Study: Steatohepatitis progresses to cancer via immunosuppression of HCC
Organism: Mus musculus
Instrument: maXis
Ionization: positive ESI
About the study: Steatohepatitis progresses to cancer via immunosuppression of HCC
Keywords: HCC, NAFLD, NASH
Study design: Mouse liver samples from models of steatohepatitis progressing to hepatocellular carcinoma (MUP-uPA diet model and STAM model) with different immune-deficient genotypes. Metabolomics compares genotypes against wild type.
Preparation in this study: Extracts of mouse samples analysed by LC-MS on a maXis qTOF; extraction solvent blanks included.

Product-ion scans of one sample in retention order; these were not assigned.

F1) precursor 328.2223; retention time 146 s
86.0973 16
95.0875 2
116.0720 11
120.0849 3
127.0425 2
132.1014 3
143.1162 6
148.1152 3
155.1156 3
169.1389 4
173.1110 3
183.1470 6
185.1304 3
185.1645 7
197.1294 10
198.1315 3
199.1230 3
201.1185 3
211.1445 14
213.1228 4
213.1593 16
215.1375 38
216.1403 7
225.1022 3
229.1551 30
230.1608 4
231.1797 2
263.0753 2
270.1858 3
310.1169 3
312.9982 3
313.8022 3
322.1785 2
326.1336 4
326.1761 7
328.2205 100

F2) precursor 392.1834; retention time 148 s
86.0974 14
116.0715 15
118.0897 5
120.0809 17
136.0742 8
150.0584 5
167.0783 7
195.0804 5
211.1444 6
215.1418 6
216.0883 100
217.0914 24
217.1267 5
227.0814 7
228.0880 5
230.1040 6
231.1105 8
240.0898 49
241.0921 9
242.1528 6
243.1422 6
244.1630 7
245.1129 23
246.1001 9
268.0852 8
275.1551 7
276.1324 5
277.1388 8
279.1379 12
295.1304 5
300.1069 72
301.1143 10
374.1721 7
382.6729 7
390.1903 8
392.1820 37

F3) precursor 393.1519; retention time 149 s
86.0977 11
110.0693 3
116.0691 6
120.0806 7
132.1011 4
136.0779 4
148.1113 4
166.0576 5
203.0783 4
216.0874 92
217.0956 15
218.1032 6
219.1388 4
223.1568 4
225.0665 5
226.0715 4
227.0756 4
229.0830 4
229.1556 7
230.1066 8
240.0871 34
241.0930 5
245.1173 7
246.0964 6
249.1349 5
258.0973 4
268.0842 5
272.1128 6
279.1342 6
300.1097 60
301.1116 6
361.1200 6
375.1346 4
375.1961 4
391.1971 7
393.1493 100

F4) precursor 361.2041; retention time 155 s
86.0983 100
104.0541 35
116.0675 33
120.0779 64
130.0473 23
136.0733 18
137.9590 15
163.0617 31
171.1158 20
176.1079 21
189.1286 40
201.1379 16
205.0981 17
213.1237 27
215.1339 17
215.1697 16
221.1262 100
229.1121 50
229.1528 60
231.1661 30
237.1304 28
243.1365 16
246.1405 16
247.1199 76
249.1223 51
255.1450 19
263.1342 24
303.1971 19
321.3393 18
326.7092 19
333.8707 18
345.2233 22
359.1125 22
359.1683 25
359.2259 35
361.2027 55

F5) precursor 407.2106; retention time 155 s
84.0456 12
101.0730 15
102.0576 18
110.0729 18
116.0727 16
120.0818 68
129.1038 36
130.0844 16
131.0897 17
136.0758 87
147.0457 12
147.1134 49
165.0871 17
180.0773 18
183.1142 19
201.1250 37
219.1095 14
246.1234 56
247.1048 46
263.1449 18
265.1132 15
275.1066 13
293.0903 14
294.1821 52
295.1332 13
295.1819 16
393.2421 14
398.2081 100
398.6794 12
398.7104 41
399.2030 21
399.7171 22
403.1589 30
404.1428 18
405.1964 30
407.2104 95

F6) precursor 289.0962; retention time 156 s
84.0831 4
86.0597 3
110.0695 5
114.0590 3
116.0680 6
120.0461 6
130.0872 11
144.0545 4
144.0864 5
147.1222 4
154.0563 4
155.0414 6
155.0767 4
159.0861 4
160.0773 4
171.0751 3
177.1050 4
177.1323 3
182.1552 4
188.1215 4
211.1274 4
213.0653 4
218.0505 4
219.1339 4
225.9272 4
234.1609 4
243.0490 4
254.1019 4
261.1009 3
265.0598 3
265.1005 5
267.1091 4
273.9778 5
280.1953 4
285.1389 4
289.0986 100

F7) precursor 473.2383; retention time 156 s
84.0456 24
86.0985 49
116.0715 88
129.1049 45
130.0915 41
132.1061 38
134.0593 33
141.0686 31
157.1358 26
159.0780 23
169.1271 22
173.0902 22
187.1069 80
197.1298 59
214.1293 29
217.1042 22
233.1284 32
234.1207 25
255.1229 21
259.1078 76
284.0847 24
290.1715 44
327.1714 25
334.1427 30
343.1572 21
345.1263 20
358.1754 44
360.1940 49
373.1956 24
374.2004 33
380.7014 26
394.2220 23
461.7543 27
470.2828 25
471.2280 36
473.2371 100

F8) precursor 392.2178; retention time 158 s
86.0978 14
104.0548 12
110.0718 13
120.0830 11
127.0879 12
132.1025 13
136.0756 45
143.1211 16
155.0825 15
158.0901 15
161.1220 14
182.0787 16
188.0732 38
189.1252 13
203.0816 13
209.1249 33
213.0830 16
214.1446 14
220.1402 12
226.1306 13
229.1125 15
229.1531 69
230.1578 13
233.1001 29
233.1333 15
235.1376 13
240.0853 12
243.1277 23
248.1345 12
261.0890 11
279.1342 15
287.1471 16
288.1206 14
342.1542 14
390.1783 23
392.2153 100

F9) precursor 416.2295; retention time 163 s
86.0984 46
118.0907 12
123.1187 15
130.0481 18
136.0769 10
155.0778 10
159.0904 11
159.1067 11
169.0794 12
171.9847 11
173.0909 23
173.1282 17
189.1246 16
199.1767 11
202.1069 37
205.1004 11
215.1439 20
216.1235 19
229.1545 12
231.1331 14
233.1473 11
273.1439 14
289.1151 11
300.1633 10
300.1952 15
301.1341 27
302.2048 10
307.0844 13
373.1475 11
382.1391 11
403.1856 11
409.9257 10
414.1250 20
414.1734 18
414.2047 19
416.2303 100

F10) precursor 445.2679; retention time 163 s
84.0838 16
86.0992 55
116.0706 61
127.0510 19
171.1139 24
173.0997 16
185.1240 25
185.1696 35
187.0732 20
198.0876 18
205.1039 16
213.1581 17
214.1202 55
215.1393 44
219.1358 33
229.1199 17
229.1544 64
243.1317 26
245.1279 19
266.0879 22
272.1446 17
279.1396 24
300.1681 19
328.1857 28
329.2038 18
330.1129 47
356.2129 34
410.1993 17
417.7279 17
421.8848 18
426.2688 17
427.1377 18
433.7163 18
442.7518 21
443.2366 76
445.2630 100

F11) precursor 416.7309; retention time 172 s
86.0988 32
104.0538 17
112.0372 13
116.0719 26
120.0805 40
127.0873 18
130.0476 17
141.1019 16
143.1207 28
147.1111 26
155.0809 39
159.0439 14
159.0847 27
159.1145 16
169.0998 16
170.0632 21
175.0717 13
180.0786 13
187.1072 19
189.0917 13
199.1816 19
229.1533 14
239.1255 14
243.1334 19
263.1391 26
270.1234 17
272.1483 14
290.1642 14
302.1038 16
302.1557 15
304.1323 14
333.1988 25
342.1630 15
403.1918 14
414.1781 18
416.7368 100

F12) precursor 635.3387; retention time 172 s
86.0990 8
116.0709 15
130.0683 5
137.0587 6
143.0822 4
156.0793 4
182.0769 5
211.0758 6
211.1444 6
213.1192 5
217.1158 20
219.1375 5
243.1323 7
267.1256 4
274.1004 7
298.1901 5
301.1438 5
310.1766 5
314.1678 100
315.1762 15
329.1346 5
358.6553 8
362.1425 5
362.2185 5
375.1955 4
417.2165 5
427.2456 5
447.7314 5
487.2433 5
526.2404 6
617.2952 8
617.3300 6
620.2465 5
632.3060 10
633.3367 16
635.3359 51

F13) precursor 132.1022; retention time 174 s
86.0986 65
90.9488 4
112.0309 5
114.9664 4
127.0010 5
132.1035 100

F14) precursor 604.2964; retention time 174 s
120.0836 9
136.0768 27
143.1160 7
159.0900 11
169.1335 14
195.1128 8
197.1242 10
199.1399 19
207.1144 9
213.1227 23
215.1389 48
227.1041 14
231.1285 7
233.1229 10
259.0754 8
261.1228 10
265.1212 19
284.1023 7
286.1626 8
293.1167 9
294.1194 9
326.1711 12
361.1839 10
373.1872 8
384.1565 8
456.2446 8
461.2407 13
489.2374 18
519.2508 11
521.9905 7
527.7419 9
601.3384 22
602.2891 10
602.3147 9
602.3631 20
604.3023 100

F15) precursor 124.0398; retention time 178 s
113.9638 8
124.0405 100

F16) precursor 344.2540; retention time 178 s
81.0734 9
86.0987 74
87.1007 8
116.0722 23
120.0818 8
132.1031 11
160.1336 8
183.1507 14
185.1256 7
185.1658 41
189.1681 7
197.1292 7
199.1770 25
211.1390 15
213.1588 100
214.1644 20
227.1765 61
228.1852 13
229.1535 25
230.1559 6
231.1732 15
232.1479 7
245.0453 7
245.1846 25
257.2707 8
261.1483 22
264.0984 6
289.1862 11
301.1174 6
316.6918 10
317.1396 7
325.1741 7
328.1917 8
342.1915 9
342.2394 24
344.2520 61

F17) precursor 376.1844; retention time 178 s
86.0984 6
116.0716 7
117.0735 4
120.0797 4
136.0798 3
138.0264 3
145.0781 3
148.1185 3
160.1107 3
197.1263 6
202.1259 3
226.1550 4
233.1287 7
235.1316 3
237.1432 5
243.0807 3
243.1297 9
245.1888 4
248.2002 4
254.1566 3
257.7867 3
259.0977 3
261.1098 4
263.1335 3
274.1100 4
279.1277 11
300.1304 5
317.1877 3
320.1209 3
338.1972 3
350.1681 3
354.1323 4
360.2025 3
374.0998 3
374.2208 9
376.1826 100

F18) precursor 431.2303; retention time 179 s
86.0967 26
101.0718 16
120.0821 44
121.0833 17
133.1269 15
136.0754 37
141.1006 36
149.0090 15
169.0992 33
171.1134 25
172.1232 13
185.0932 14
185.1630 20
188.0709 16
200.1076 14
211.1436 20
215.1412 26
217.1302 15
217.1531 20
233.0860 13
243.1337 28
245.1316 16
257.1391 13
258.0545 13
261.1396 13
263.1312 21
264.1420 22
288.1606 16
308.1242 16
320.1523 15
335.1867 17
340.1200 14
381.8347 15
405.1495 17
412.1636 16
431.2243 100

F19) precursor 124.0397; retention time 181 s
79.0570 12
84.9639 5
124.0412 100

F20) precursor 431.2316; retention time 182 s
86.0993 59
116.0674 21
117.0621 20
120.0793 49
141.1035 33
159.0923 100
169.0977 77
173.1261 26
183.1085 18
185.1643 34
199.1382 25
200.1405 22
201.1248 47
217.1680 19
229.1557 45
231.1649 38
233.1659 19
238.1211 28
244.1158 19
245.0925 56
262.1189 96
263.1344 29
284.2108 21
316.1591 48
317.1706 21
335.1553 23
345.9913 16
383.2152 38
394.1258 19
395.2363 22
413.1512 19
428.7163 20
429.1454 33
429.1884 20
429.2744 34
431.2317 94

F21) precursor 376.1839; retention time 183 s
86.0986 30
116.0619 11
116.0796 9
120.0833 32
121.1007 11
123.1211 13
125.0681 9
136.0759 25
137.0583 11
138.0550 11
140.1089 14
144.0932 9
181.0921 12
187.1048 12
188.0709 11
196.0532 11
199.1822 11
202.1201 10
205.0965 14
233.1610 16
243.1156 12
245.1331 10
245.1764 12
247.1410 11
261.1197 13
261.1575 21
263.1457 15
268.0893 13
297.0838 10
310.1400 13
315.2007 11
333.1528 15
333.1993 13
374.1643 17
374.2141 13
376.1808 100

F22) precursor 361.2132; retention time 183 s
86.0980 100
104.0542 24
110.0732 18
116.0726 33
120.0825 33
129.0676 18
136.0757 14
166.0584 24
175.1238 21
178.1379 16
183.0945 18
197.1322 42
201.0986 15
203.0983 15
203.1203 15
213.1259 25
214.0893 22
216.1240 37
223.0250 20
227.1208 20
229.1576 29
243.1181 17
245.1225 39
247.0828 16
276.1604 15
299.1487 15
318.1716 17
329.2080 24
331.1507 19
339.2241 18
344.1596 15
345.1840 18
346.1525 18
348.2045 15
359.1900 16
361.2145 45

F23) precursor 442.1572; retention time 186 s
86.0973 25
116.0689 16
159.0892 9
161.1332 14
181.1359 9
183.1449 16
185.1296 7
187.0800 11
201.1322 9
203.1461 14
204.1094 13
205.1580 17
211.1407 18
215.1372 11
219.1174 7
221.1530 35
223.1690 23
229.1535 53
230.1616 7
237.1301 10
239.1650 15
303.1356 15
324.2301 11
325.2305 8
326.1753 18
344.1907 40
360.1765 9
424.1529 33
425.1189 11
425.1428 11
439.1863 9
439.2243 11
439.2911 16
440.1853 9
440.2539 8
442.1585 100

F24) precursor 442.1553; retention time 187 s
86.0988 17
100.1123 17
110.0714 16
116.0719 25
120.0833 22
132.1039 12
173.0954 16
173.1307 14
183.1138 19
183.1483 33
185.1678 17
187.0800 22
204.1056 49
205.1128 13
205.1618 12
215.1381 13
222.1458 13
223.1664 18
229.1536 72
239.1640 14
261.1447 12
303.1233 31
321.1407 15
325.2327 17
326.1838 61
337.0838 17
342.1714 19
344.1859 44
424.1488 23
425.2800 12
426.1462 15
439.2878 16
439.7515 14
440.1284 22
440.2967 24
442.1540 100

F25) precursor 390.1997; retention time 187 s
113.1327 9
116.0696 13
120.0797 13
121.0653 10
150.0581 10
163.1311 12
166.0842 25
166.1126 9
169.1373 10
180.0619 13
213.0793 11
227.1509 14
232.1071 12
233.1298 11
250.1045 9
272.1051 12
273.1618 14
291.1681 15
293.1458 29
295.1751 12
307.1871 15
308.2181 9
309.2204 11
313.1512 16
326.2240 10
331.1169 10
340.6940 11
344.7752 10
354.1422 11
355.1164 11
359.1400 10
372.1884 9
376.8673 10
388.1519 10
388.1825 15
390.2003 100

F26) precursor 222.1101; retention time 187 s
107.0867 11
109.0673 15
110.0698 10
131.0174 14
137.0968 14
138.9195 11
151.0204 16
160.0284 11
163.0267 8
169.0204 6
174.0198 9
176.1172 15
177.0973 19
179.1194 15
182.0627 16
187.1122 13
188.1221 13
191.1183 14
193.0175 8
196.0080 16
197.0053 10
200.8186 14
201.0769 9
201.1413 8
204.1385 5
211.0210 12
211.0815 13
222.1121 100

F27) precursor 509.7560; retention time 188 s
116.0718 12
120.0833 28
128.1146 10
136.0748 23
147.1108 12
152.0572 11
161.1406 11
181.0937 13
187.1052 20
195.0961 13
213.0994 15
213.1260 24
215.1380 15
233.1217 10
239.1814 10
245.1175 11
257.1188 12
258.0500 11
258.1479 13
265.1177 16
279.1451 11
291.1176 12
293.1143 11
333.1930 12
335.2161 17
357.1215 10
375.1960 10
376.1643 12
392.1721 13
393.2077 11
395.2671 10
399.1553 12
430.1173 14
507.2396 36
508.2313 15
509.7499 100

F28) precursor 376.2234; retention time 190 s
86.0981 9
104.0586 6
118.0108 7
120.0831 38
125.1093 6
136.0767 11
153.1272 10
172.1168 10
173.0735 8
179.1169 6
187.0869 14
216.1165 9
217.1353 19
218.1192 8
221.0969 6
229.1550 61
233.1615 10
244.0659 7
244.1065 9
245.1260 38
245.1839 6
249.1078 6
253.1243 8
261.1603 14
279.1657 9
285.2038 7
286.1620 6
295.1085 6
305.1747 6
331.1721 7
344.1955 8
357.1277 6
358.2149 8
373.2025 7
374.1622 9
376.2203 100

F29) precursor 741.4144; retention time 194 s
110.0736 6
130.0502 5
136.0755 6
183.1140 9
227.1174 7
228.1356 13
248.1726 6
261.1552 7
269.1429 7
273.1259 5
273.1591 7
284.1225 20
291.1714 5
303.0981 5
315.1222 8
324.1531 6
327.1902 5
330.1105 7
351.1243 6
359.0695 6
367.1513 9
377.1442 6
377.1779 5
379.2365 7
387.1956 6
415.1582 7
415.2155 100
416.2238 20
444.3727 7
458.1479 5
578.1937 5
645.7981 6
738.3508 12
739.3879 9
739.8456 7
741.4183 50

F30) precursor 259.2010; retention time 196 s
84.0833 11
86.0986 24
133.1023 9
135.0826 23
138.0960 10
143.0114 6
146.1104 18
156.9631 16
160.0347 16
160.1100 10
160.1329 44
161.1354 25
167.1101 9
175.0207 12
185.1282 11
197.9988 12
198.1308 11
203.0547 5
207.1297 11
210.1007 15
211.0883 11
212.9927 10
215.0775 14
225.0120 11
225.0876 11
226.0746 17
228.0808 23
239.0303 11
239.1245 13
243.1582 7
247.1167 15
254.0119 10
259.1971 100
